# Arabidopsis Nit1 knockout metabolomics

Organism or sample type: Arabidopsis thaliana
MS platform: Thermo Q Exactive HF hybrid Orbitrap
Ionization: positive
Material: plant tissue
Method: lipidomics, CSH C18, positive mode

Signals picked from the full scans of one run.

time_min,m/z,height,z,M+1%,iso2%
1.89,336.312,3.7e5,-,-,-
1.89,189.112,3.2e5,-,-,-
1.89,133.101,2.9e5,-,-,-
1.90,435.290,1.4e6,1,31,-
1.90,666.435,7.9e5,1,31,-
1.92,214.071,2.9e5,-,-,-
1.93,618.428,3.2e5,-,-,-
1.94,770.462,1.3e6,1,52,16
1.94,658.409,4.2e5,-,-,-
1.94,792.444,4.1e5,1,33,-
1.94,423.309,3.5e5,-,-,-
1.94,691.404,3.1e5,1,44,-
1.94,228.196,3.0e5,-,-,-
1.97,820.475,1.3e6,1,52,12
2.00,141.001,3.1e6,-,-,-
2.00,163.133,1.5e6,-,-,-
2.00,285.222,7.0e5,1,20,-
2.00,352.321,3.6e5,1,30,-
2.01,786.493,1.9e6,1,48,12
2.01,303.232,3.6e5,1,28,-
2.01,808.475,3.2e5,1,55,-
2.01,652.456,3.0e5,1,43,-
2.03,377.267,6.2e5,1,21,-
2.04,715.404,3.3e5,1,42,-
2.05,259.206,3.7e6,1,19,2
2.05,756.446,2.6e6,1,47,13
2.05,619.435,3.9e5,1,52,-
2.05,625.415,3.5e5,1,10,-
2.05,778.428,3.4e5,1,38,-
2.06,678.472,9.1e5,1,42,9
2.06,639.378,3.0e5,1,44,-
2.06,214.109,3.5e5,-,-,-
2.07,704.487,2.6e6,1,42,12
2.07,726.469,2.9e5,-,-,-
2.08,507.272,1.1e6,1,32,-
2.08,530.348,1.0e6,1,34,4
2.08,485.290,6.8e5,1,28,-
2.08,502.317,6.6e5,1,33,-
2.08,214.067,3.2e5,-,-,-
2.10,200.165,2.9e5,-,-,-
2.10,403.354,3.4e5,1,33,-
2.11,255.232,3.6e5,-,-,-
2.12,623.408,3.7e6,1,44,-
2.12,524.372,3.6e5,1,33,-
2.12,646.484,3.3e5,1,49,-
2.13,309.327,3.1e5,1,26,-
2.14,141.001,3.2e6,1,6,-
2.15,377.267,2.7e6,1,25,-
2.16,372.311,7.1e5,1,19,-
2.16,360.363,3.1e5,-,-,-
2.17,684.422,1.1e6,1,39,8
2.17,706.404,5.7e5,1,37,-
2.17,565.405,2.0e6,1,44,11
2.17,181.122,9.3e5,1,12,-
2.17,420.332,4.0e5,1,30,-
2.17,283.206,3.4e5,-,-,-
2.20,522.328,3.5e5,1,29,-
2.20,507.273,9.9e5,1,36,-
2.21,485.290,6.9e5,1,27,-
2.21,530.348,4.2e5,1,31,-
2.21,442.278,3.2e5,-,-,-
2.21,358.368,3.0e5,-,-,-
2.22,720.482,5.9e5,1,33,-
2.23,464.359,2.9e5,-,-,-
2.24,650.440,1.0e6,1,40,10
2.24,581.400,6.5e5,1,51,-
2.26,200.165,3.3e5,-,-,-
2.27,482.406,4.7e5,-,-,-
2.27,664.398,4.0e5,-,-,-
2.27,639.379,3.3e5,1,44,-
2.28,623.408,3.5e6,1,41,10
2.28,801.477,7.7e5,1,43,17
2.28,646.484,5.6e5,1,42,-
2.28,438.380,5.4e5,1,31,-
2.28,260.238,3.4e5,-,-,-
2.28,681.367,3.2e5,-,-,-
2.29,181.122,2.7e6,1,12,-
2.29,214.099,8.3e5,-,-,-
2.30,256.264,2.3e6,1,21,-
2.30,283.206,3.1e5,2,51,-
2.30,394.353,6.8e5,1,21,-
2.30,427.303,6.6e5,1,27,-
2.30,350.327,4.9e5,1,23,-
2.31,387.280,6.3e5,1,33,-
2.31,678.435,6.1e5,1,38,-
2.31,485.290,3.9e5,1,25,-
2.32,410.263,6.2e5,1,28,-
2.32,507.272,5.1e5,1,34,-
2.32,676.456,3.8e5,1,31,-
2.33,814.524,1.2e6,1,42,15
2.33,420.332,3.4e5,-,-,-
2.34,702.472,1.1e6,1,42,-
2.37,646.484,4.9e5,1,50,-
2.38,312.363,1.3e6,1,25,-
2.39,424.264,1.7e6,1,32,7
2.39,563.266,1.0e6,1,34,10
2.39,194.121,3.4e5,-,-,-
2.40,799.461,9.7e5,1,50,-
2.40,681.367,7.0e5,1,40,29
2.40,691.395,4.3e5,1,31,-
2.40,633.415,2.9e5,1,54,-
2.40,772.477,3.2e6,1,49,12
2.40,599.410,2.2e6,-,-,-
2.40,794.459,1.1e6,1,45,-
2.40,617.421,1.1e6,1,47,13
2.40,283.206,8.4e5,2,33,-
2.40,923.617,8.2e5,2,127,-
2.40,639.379,7.3e5,1,35,18
2.40,150.353,6.4e5,-,-,-
2.40,150.357,4.5e5,-,-,-
2.40,163.112,4.0e5,-,-,-
2.40,645.416,3.7e5,1,44,-
2.40,491.353,3.6e5,-,-,-
2.40,810.528,2.9e5,1,47,-
2.40,547.394,2.9e5,-,-,-
2.41,678.471,2.9e5,1,44,-
2.42,822.490,3.5e6,1,44,14
2.42,200.123,3.4e5,-,-,-
2.43,802.480,3.6e5,1,33,-
2.44,433.311,6.1e5,1,29,-
2.45,415.300,2.4e6,1,28,5
2.45,589.245,9.1e5,1,42,-
2.46,353.267,4.0e5,-,-,-
2.46,313.274,4.3e5,-,-,-
2.46,288.922,3.2e5,-,-,-
2.46,129.102,3.0e5,-,-,-
2.47,301.141,2.7e6,-,-,-
2.47,284.331,2.4e6,1,20,-
2.47,660.424,8.8e5,1,36,9
2.47,639.405,4.2e5,-,-,-
2.48,220.935,3.5e5,-,-,-
2.49,141.001,3.4e6,1,7,-
2.49,680.487,1.5e6,1,40,9
2.49,282.280,6.5e5,1,24,-
2.49,214.071,3.1e5,-,-,-
2.51,376.319,3.9e5,1,26,-
2.51,802.426,3.3e5,1,34,-
2.51,654.333,3.1e5,1,44,-
2.52,354.337,1.1e6,1,25,-
2.52,780.443,7.1e5,1,41,13
2.52,399.395,3.2e5,1,23,-
2.53,565.405,2.4e6,1,45,11
2.53,181.122,1.3e6,1,10,-
2.53,646.484,3.0e5,1,49,-
2.53,848.506,1.1e6,1,53,14
2.53,743.436,3.1e5,1,53,-
2.54,817.473,4.7e5,1,50,-
2.56,676.456,4.2e5,1,37,-
2.57,421.254,6.2e5,-,-,-
2.59,313.274,3.3e6,1,21,-
2.59,683.545,2.9e6,1,40,9
2.59,239.237,5.8e5,1,19,-
2.59,369.241,5.8e5,1,19,-
2.59,735.487,4.8e5,1,41,38
2.59,337.293,4.0e5,1,14,-
2.59,515.397,3.4e5,2,59,-
2.59,802.524,3.2e5,1,49,28
2.59,194.121,2.9e5,-,-,-
2.59,729.538,2.9e5,1,44,-
2.60,745.515,9.3e5,1,38,11
2.60,591.261,6.3e5,1,48,-
2.60,140.068,5.8e5,-,-,-
2.60,706.503,4.1e5,1,57,-
2.60,660.422,2.4e6,1,38,7
2.60,593.277,2.1e6,1,36,7
2.60,682.404,7.9e5,1,30,-
2.60,483.225,4.5e5,1,23,-
2.60,768.482,3.5e5,1,45,-
2.61,415.237,6.1e5,1,24,-
2.62,679.419,3.0e6,1,45,12
2.62,674.464,2.5e6,1,46,11
2.63,799.462,8.2e5,1,53,-
2.63,695.393,4.6e5,-,-,-
2.63,801.476,4.2e5,1,42,-
2.63,150.354,3.0e5,-,-,-
2.63,285.222,7.6e5,1,20,-
2.64,806.459,2.1e6,1,45,10
2.64,828.441,9.8e5,1,48,13
2.66,696.482,3.4e5,1,48,-
2.66,1064.346,3.2e5,-,-,-
2.69,783.467,1.5e6,-,-,-
2.69,778.512,5.6e5,1,42,15
2.69,220.935,3.6e5,-,-,-
2.70,324.217,2.6e6,-,-,-
2.70,417.337,1.1e6,1,31,-
2.70,435.348,9.6e5,1,32,-
2.70,480.406,6.4e5,1,34,-
2.70,1064.095,3.8e5,-,-,-
2.70,226.952,3.5e5,-,-,-
2.70,216.923,3.2e5,-,-,-
2.70,419.278,5.3e5,1,31,-
2.70,469.330,4.0e5,-,-,-
2.71,282.222,5.4e5,-,-,-
2.71,414.322,3.7e5,1,30,-
2.74,520.284,4.1e5,1,32,27
2.75,654.435,1.9e6,1,36,9
2.75,790.525,7.0e5,1,49,-
2.75,664.456,6.2e5,1,37,-
2.75,325.221,5.0e5,1,9,-
2.76,623.408,2.6e6,1,45,11
2.76,565.405,9.2e5,1,50,-
2.76,646.485,6.8e5,1,52,-
2.76,676.418,6.6e5,1,36,-
2.76,181.122,6.1e5,1,7,-
2.76,698.399,3.1e5,1,37,-
2.77,308.295,3.6e5,-,-,-
2.78,379.282,9.9e5,1,24,-
2.79,678.472,8.5e5,1,32,8
2.79,520.370,4.5e5,1,37,-
2.79,256.228,3.4e5,-,-,-
2.79,615.442,3.1e5,1,50,-
2.83,599.410,2.8e6,-,-,-
2.83,424.283,9.3e5,1,29,-
2.83,191.143,4.7e5,-,-,-
2.83,173.133,3.9e5,-,-,-
2.83,317.115,3.5e5,-,-,-
2.83,244.191,1.7e6,1,10,-
2.83,770.459,1.5e6,1,45,12
2.83,473.432,1.5e6,1,28,-
2.83,227.212,1.4e6,1,15,-
2.83,430.365,1.3e6,1,27,-
2.83,250.178,1.1e6,1,12,-
2.83,208.170,1.1e6,-,-,-
2.83,211.170,8.1e5,-,-,-
2.83,792.441,8.0e5,1,44,-
2.83,193.159,7.8e5,1,11,-
2.83,209.154,6.9e5,1,7,-
2.83,175.148,4.7e5,-,-,-
2.83,793.628,3.2e5,-,-,-
2.86,567.421,5.1e5,1,37,-
2.87,374.327,9.0e5,1,25,-
2.88,776.509,1.4e6,1,44,23
2.88,357.301,6.2e5,1,24,-
2.88,799.461,4.2e5,1,61,-
2.88,565.405,3.7e5,1,44,-
2.88,214.071,2.9e5,-,-,-
2.89,636.425,2.4e6,1,36,9
2.89,783.467,8.1e5,-,-,-
2.89,658.407,7.0e5,1,34,-
2.89,150.354,4.0e5,-,-,-
2.89,1064.346,3.0e5,-,-,-
2.89,583.437,8.4e5,-,-,-
2.89,824.546,5.8e5,1,46,-
2.89,781.531,4.1e5,-,-,-
2.89,680.389,3.3e5,1,32,-
2.90,308.208,3.9e5,-,-,-
2.90,367.282,3.1e5,-,-,-
2.91,623.408,2.6e6,1,44,10
2.92,1071.640,2.5e6,1,69,21
2.92,1066.684,1.5e6,1,72,27
2.92,745.490,5.0e5,-,-,-
2.92,584.441,3.6e5,1,14,-
2.92,646.485,3.4e5,1,59,-
2.92,796.521,1.1e6,1,43,-
2.92,501.356,3.2e5,1,45,-
2.92,256.228,3.2e5,-,-,-
2.93,801.478,1.9e6,1,43,14
2.93,760.477,1.0e6,1,46,-
2.93,757.467,7.8e5,1,43,-
2.93,774.493,3.8e5,1,37,-
2.93,824.505,3.7e5,1,43,-
2.94,779.448,2.9e5,-,-,-
2.95,326.306,5.4e5,-,-,-
2.96,471.345,1.7e6,1,34,-
2.96,734.462,1.0e6,1,40,-
2.96,518.370,5.8e5,-,-,-
2.96,449.363,4.6e5,-,-,-
2.96,850.522,2.5e6,1,45,14
2.96,283.263,8.0e5,-,-,-
2.96,334.311,4.5e5,-,-,-
2.96,207.131,3.2e5,-,-,-
2.97,600.418,3.5e6,-,-,-
2.97,794.535,1.5e6,1,47,-
2.97,778.511,1.4e6,1,45,-
2.97,430.364,1.1e6,1,30,-
2.97,150.354,6.8e5,-,-,-
2.97,181.122,6.7e5,-,-,-
2.97,150.357,4.6e5,-,-,-
2.97,491.352,4.3e5,1,33,-
2.97,599.433,3.6e5,-,-,-
2.97,150.604,3.0e5,-,-,-
2.98,473.432,1.1e6,1,32,-
2.98,975.566,1.0e6,-,-,-
2.98,227.212,1.0e6,-,-,-
2.98,193.159,9.5e5,1,11,-
2.98,211.170,8.5e5,-,-,-
2.98,250.178,7.1e5,-,-,-
2.98,209.154,6.9e5,-,-,-
2.98,208.170,6.8e5,-,-,-
2.98,658.445,5.9e5,1,39,-
2.98,175.148,5.3e5,-,-,-
2.98,565.404,3.6e5,-,-,-
2.98,191.143,3.4e5,-,-,-
2.98,181.159,3.4e5,-,-,-
2.98,447.348,3.3e5,1,21,-
2.98,221.175,3.3e5,-,-,-
2.98,393.279,3.2e5,-,-,-
2.98,445.375,3.0e5,-,-,-
2.98,781.529,3.0e5,-,-,-
2.98,424.283,2.9e5,-,-,-
2.98,514.411,2.9e5,-,-,-
2.99,970.611,4.0e5,1,61,-
2.99,827.493,3.7e5,-,-,-
2.99,745.490,3.4e5,1,57,-
2.99,810.529,9.8e5,1,54,-
2.99,1161.331,8.0e5,3,157,-
2.99,991.562,6.1e5,1,56,18
2.99,429.253,4.7e5,1,25,-
2.99,310.311,4.3e5,-,-,-
2.99,611.468,4.0e5,1,42,-
2.99,455.335,3.6e5,-,-,-
2.99,584.441,3.2e5,-,-,-
2.99,128.257,2.9e5,-,-,-
3.00,362.327,3.2e6,1,20,-
3.00,711.576,1.0e6,1,46,-
3.00,327.290,8.6e5,-,-,-
3.00,435.270,7.3e5,1,26,-
3.00,976.570,5.5e5,-,-,-
3.00,597.248,4.2e5,-,-,-
3.00,128.294,2.9e5,-,-,-
3.01,801.478,1.6e6,1,52,14
3.01,599.410,1.4e6,-,-,-
3.01,796.520,9.8e5,1,43,-
3.01,575.266,5.6e5,-,-,-
3.01,986.606,5.6e5,1,48,-
3.01,497.240,3.1e5,-,-,-
3.02,550.359,2.2e6,1,32,6
3.02,555.315,1.7e6,1,30,-
3.02,792.519,1.1e6,1,54,-
3.02,829.506,3.7e5,1,38,-
3.03,830.457,1.7e6,1,50,9
3.03,778.511,1.0e6,-,-,-
3.03,845.503,8.9e5,1,51,-
3.03,196.620,4.8e5,-,-,-
3.03,581.422,3.6e5,-,-,-
3.03,824.444,3.5e5,-,-,-
3.03,815.494,3.5e5,-,-,-
3.03,840.547,3.3e5,-,-,-
3.03,678.472,2.9e5,1,45,-
3.03,196.625,2.9e5,-,-,-
3.04,973.551,1.1e6,1,54,-
3.05,748.476,5.1e5,1,44,-
3.05,827.492,4.3e5,1,54,-
3.05,968.595,3.8e5,1,39,-
3.06,854.555,5.2e5,-,-,-
3.06,820.550,3.8e5,1,67,-
3.06,788.543,3.3e5,-,-,-
3.06,427.781,3.3e5,-,-,-
3.06,1143.663,3.3e5,3,141,-
3.07,918.662,2.4e6,2,114,-
3.07,181.122,1.6e6,1,5,-
3.07,150.354,1.2e6,-,-,-
3.07,491.352,1.1e6,1,27,-
3.07,150.357,8.4e5,-,-,-
3.07,1059.595,7.4e5,-,-,-
3.07,796.551,5.2e5,1,58,-
3.07,150.604,5.2e5,-,-,-
3.07,150.608,3.5e5,-,-,-
3.07,509.364,3.4e5,-,-,-
3.07,664.434,3.2e5,-,-,-
3.08,567.420,7.5e5,1,45,-
3.08,467.280,5.6e5,-,-,-
3.08,848.079,3.3e5,-,-,-
3.08,390.322,3.2e5,-,-,-
3.08,1076.901,2.9e6,3,172,-
3.08,1082.572,5.4e5,3,148,-
3.08,768.518,3.3e5,1,59,-
3.09,780.527,2.4e6,1,52,17
3.09,607.292,1.9e6,1,41,-
3.09,1059.846,1.8e6,1,38,-
3.09,745.490,3.7e5,-,-,-
3.09,422.384,3.7e5,-,-,-
3.09,814.559,3.0e5,1,68,-
3.10,599.410,2.7e6,-,-,-
3.10,450.379,1.5e6,1,28,-
3.10,415.342,5.8e5,-,-,-
3.10,433.353,3.3e5,-,-,-
3.10,581.399,3.0e5,1,41,-
3.10,221.154,2.9e5,-,-,-
3.11,379.264,1.7e6,1,23,-
3.11,363.269,7.0e5,1,33,-
3.11,214.109,3.2e5,-,-,-
3.12,848.278,3.9e5,-,-,-
3.12,226.952,2.9e5,-,-,-
3.13,1061.100,4.3e5,-,-,-
3.13,440.789,3.8e5,2,54,-
3.13,456.421,3.2e5,-,-,-
3.14,337.253,3.9e5,-,-,-
3.15,1071.570,2.2e6,3,142,-
3.15,1060.096,2.0e6,2,65,-
3.15,1060.347,1.8e6,-,-,-
3.15,479.252,1.6e6,-,-,-
3.15,567.421,9.1e5,1,36,-
3.15,812.504,8.3e5,-,-,-
3.15,811.497,7.4e5,-,-,-
3.15,1100.672,6.6e5,-,-,-
3.15,770.533,6.4e5,1,38,-
3.15,1077.242,6.0e5,1,108,-
3.15,483.264,5.5e5,-,-,-
3.15,788.544,5.1e5,1,60,-
